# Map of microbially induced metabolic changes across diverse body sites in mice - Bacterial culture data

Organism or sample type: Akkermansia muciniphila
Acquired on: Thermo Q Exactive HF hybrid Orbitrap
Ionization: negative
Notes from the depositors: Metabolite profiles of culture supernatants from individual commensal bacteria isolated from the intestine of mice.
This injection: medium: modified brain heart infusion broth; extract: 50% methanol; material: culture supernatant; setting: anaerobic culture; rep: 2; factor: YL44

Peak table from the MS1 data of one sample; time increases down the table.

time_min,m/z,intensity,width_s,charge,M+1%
2.31,101.024,2.5e4,20,-,-
2.31,239.076,1.4e4,12,-,-
2.31,227.091,1.4e4,14,-,-
2.31,261.058,1.3e4,14,-,-
2.31,149.045,9.3e3,29,-,-
2.31,195.050,9.3e3,25,-,-
2.32,204.050,1.3e4,18,-,-
2.33,59.013,7.6e4,16,-,-
2.34,451.181,4.6e4,11,1,20
2.34,467.212,4.3e4,12,1,20
2.34,115.897,1.8e4,35,-,-
2.34,259.074,1.7e4,17,-,-
2.34,326.134,1.5e4,17,1,21
2.34,226.084,1.3e4,14,-,-
2.34,332.085,1.2e4,17,-,-
2.34,483.244,1.0e4,14,-,-
2.36,187.021,4.4e4,21,-,-
2.36,293.074,3.0e4,17,1,13
2.36,452.213,9.7e3,12,-,-
2.36,181.097,9.5e3,14,-,-
2.36,489.194,9.4e3,11,1,31
2.37,361.160,1.7e4,13,-,-
2.37,100.926,1.5e4,3,-,-
2.38,141.019,1.3e4,11,-,-
2.38,309.105,1.2e4,22,-,-
2.38,310.103,1.2e4,17,-,-
2.39,96.960,1.1e4,54,-,-
2.41,146.927,1.7e4,5,-,-
2.45,448.207,9.4e3,11,1,37
2.46,343.149,5.2e4,15,-,-
2.47,100.926,1.1e4,5,-,-
2.48,432.175,1.4e4,10,1,24
2.51,326.123,1.8e4,13,-,-
2.51,100.926,1.6e4,8,-,-
2.53,274.068,2.7e4,14,1,14
2.53,368.919,1.4e4,13,-,-
2.53,435.151,1.2e4,10,1,21
2.55,291.097,5.2e4,13,1,14
2.55,413.170,3.2e4,10,1,25
2.55,164.071,2.4e4,15,-,-
2.55,313.079,2.0e4,13,1,18
2.55,373.993,1.5e4,14,1,16
2.56,202.107,3.5e4,16,-,-
2.56,306.006,3.2e4,13,-,-
2.56,146.927,1.3e4,5,-,-
2.56,366.922,1.1e4,14,-,-
2.58,117.924,2.1e4,73,-,-
2.60,146.927,1.2e4,3,-,-
2.62,397.142,2.9e4,10,1,22
2.62,419.124,1.0e4,9,-,-
2.65,192.066,6.6e4,17,1,12
2.65,88.040,6.1e4,14,-,-
2.65,69.009,1.1e4,8,-,-
2.69,275.069,5.4e4,14,1,12
2.69,289.978,3.6e4,13,1,8
2.69,350.894,1.3e4,12,-,-
2.69,146.927,1.3e4,5,-,-
2.70,381.114,2.8e4,10,1,13
2.70,142.050,2.6e4,16,-,-
2.70,258.040,2.4e4,14,-,-
2.70,148.043,1.5e4,14,-,-
2.70,352.891,1.2e4,14,-,-
2.71,297.051,1.8e4,14,1,15
2.74,100.926,1.6e4,27,-,-
2.74,357.965,1.5e4,14,-,-
2.74,146.927,1.5e4,8,-,-
2.74,191.053,1.2e4,12,-,-
2.75,229.118,1.3e4,18,-,-
2.77,281.086,3.5e4,19,-,-
2.79,228.106,3.1e4,17,-,-
2.79,190.017,2.8e4,12,-,-
2.81,260.103,1.1e4,28,-,-
2.84,312.835,7.6e4,68,1,24
2.84,117.918,5.6e4,15,-,-
2.84,267.071,9.8e3,17,-,-
2.85,117.055,2.7e4,17,-,-
2.85,116.035,1.8e4,6,-,-
2.86,197.056,7.2e4,17,-,-
2.86,328.808,2.1e4,68,1,25
2.88,176.038,4.3e4,14,-,-
2.89,83.025,6.3e4,72,1,3
2.89,216.087,2.1e4,14,-,-
2.89,184.043,1.4e4,12,-,-
2.89,190.011,1.1e4,14,-,-
2.89,157.871,1.1e4,19,-,-
2.90,155.865,2.4e4,36,-,-
2.90,244.027,1.1e4,7,-,-
2.90,253.793,1.0e4,30,-,-
2.91,224.802,3.3e4,24,-,-
2.91,161.045,2.4e4,17,-,-
2.91,198.022,1.8e4,11,-,-
2.91,313.048,1.5e4,12,-,-
2.93,153.868,3.8e4,39,-,-
2.93,221.949,1.4e4,15,-,-
2.94,226.801,1.1e4,28,-,-
2.95,247.808,1.5e4,25,-,-
2.96,155.873,2.7e4,23,-,-
2.96,157.871,1.2e4,15,-,-
2.96,244.027,9.7e3,7,-,-
2.96,226.799,9.6e3,15,-,-
2.96,295.128,9.3e3,17,-,-
2.98,251.947,2.2e4,30,-,-
2.98,260.078,1.2e4,18,-,-
2.99,100.914,1.5e4,11,-,-
3.00,212.936,1.4e4,45,-,-
3.00,146.927,1.4e4,12,-,-
3.01,204.904,9.3e3,28,-,-
3.03,202.907,2.7e4,27,-,-
3.03,100.926,1.4e4,3,-,-
3.03,115.897,1.3e4,11,-,-
3.04,244.075,3.9e4,20,-,-
3.04,182.045,1.1e4,22,-,-
3.05,188.055,3.9e4,18,1,8
3.06,184.934,2.8e4,46,-,-
3.08,240.134,1.1e4,22,-,-
3.12,57.975,1.6e4,33,-,-
3.13,100.914,1.5e4,15,-,-
3.15,85.999,1.4e4,32,-,-
3.18,471.171,1.6e4,13,1,21
3.18,106.041,1.2e4,81,-,-
3.19,138.019,2.7e4,8,-,-
3.19,160.061,1.6e4,14,-,-
3.20,312.119,3.7e4,7,1,14
3.22,184.933,7.2e4,9,1,8
3.22,181.939,3.1e4,9,-,-
3.22,295.089,3.1e4,8,1,15
3.22,139.001,2.4e4,13,-,-
3.22,188.092,2.4e4,9,-,-
3.22,334.100,2.3e4,7,1,15
3.23,84.990,9.6e4,6,-,-
3.23,135.894,6.8e4,15,1,6
3.23,124.001,6.2e4,5,-,-
3.23,169.025,3.1e4,6,-,-
3.23,100.926,2.9e4,7,-,-
3.23,132.900,2.8e4,10,-,-
3.23,191.006,2.5e4,5,-,-
3.23,136.051,1.6e4,7,-,-
3.23,287.087,1.6e4,5,-,-
3.23,309.069,1.4e4,4,-,-
3.23,74.962,1.4e4,7,-,-
3.23,192.928,1.3e4,5,-,-
3.23,137.024,1.3e4,6,-,-
3.23,270.058,1.3e4,4,-,-
3.23,301.996,1.2e4,4,-,-
3.23,146.923,1.1e4,5,-,-
3.23,189.920,9.8e3,33,-,-
3.24,111.019,8.2e4,10,1,4
3.24,133.014,7.9e4,9,-,-
3.24,110.035,4.1e4,7,-,-
3.24,165.055,3.0e4,33,-,-
3.24,59.013,2.5e4,4,-,-
3.24,136.892,1.6e4,13,-,-
3.24,140.944,1.2e4,11,-,-
3.24,185.948,1.2e4,6,-,-
3.25,279.037,9.1e4,10,1,10
3.25,251.920,3.2e4,17,-,-
3.25,214.107,3.2e4,7,1,12
3.25,311.048,1.6e4,10,-,-
3.25,333.092,1.6e4,10,-,-
3.25,191.019,1.2e4,7,-,-
3.27,201.858,6.2e4,13,-,-
3.27,297.732,4.1e4,14,1,12
3.27,236.816,3.9e4,11,-,-
3.27,235.819,3.5e4,7,-,-
3.27,102.937,2.9e4,21,-,-
3.27,295.734,2.3e4,19,1,21
3.27,144.891,1.6e4,11,-,-
3.27,245.847,1.5e4,13,-,-
3.27,128.928,1.5e4,14,-,-
3.27,500.782,1.5e4,17,-,-
3.27,185.006,1.3e4,18,-,-
3.27,232.824,1.3e4,13,-,-
3.27,187.021,1.3e4,17,-,-
3.27,132.923,1.2e4,25,-,-
3.27,361.087,1.2e4,13,-,-
3.27,202.881,1.1e4,15,-,-
3.27,310.840,1.1e4,13,-,-
3.27,212.910,9.4e3,25,-,-
3.28,244.847,8.4e4,11,-,-
3.28,194.905,3.3e4,18,-,-
3.28,146.927,2.7e4,17,-,-
3.28,202.856,1.3e4,13,-,-
3.28,253.792,1.0e4,19,-,-
3.28,284.930,9.9e3,5,-,-
3.29,100.952,3.7e4,8,-,-
3.29,182.988,2.4e4,5,-,-
3.29,144.955,1.6e4,13,-,-
3.29,187.097,9.4e3,14,-,-
3.30,173.925,4.1e4,30,-,-
3.30,309.108,2.5e4,12,1,16
3.30,100.926,1.9e4,4,-,-
3.30,199.850,1.3e4,14,-,-
3.31,100.914,3.4e4,4,-,-
3.31,198.863,2.7e4,11,-,-
3.31,115.897,2.6e4,16,-,-
3.31,230.102,2.4e4,9,1,13
3.31,118.926,1.1e4,6,-,-
3.35,182.006,1.9e4,9,-,-
3.36,310.103,1.9e4,11,-,-
3.36,243.043,9.9e3,7,-,-
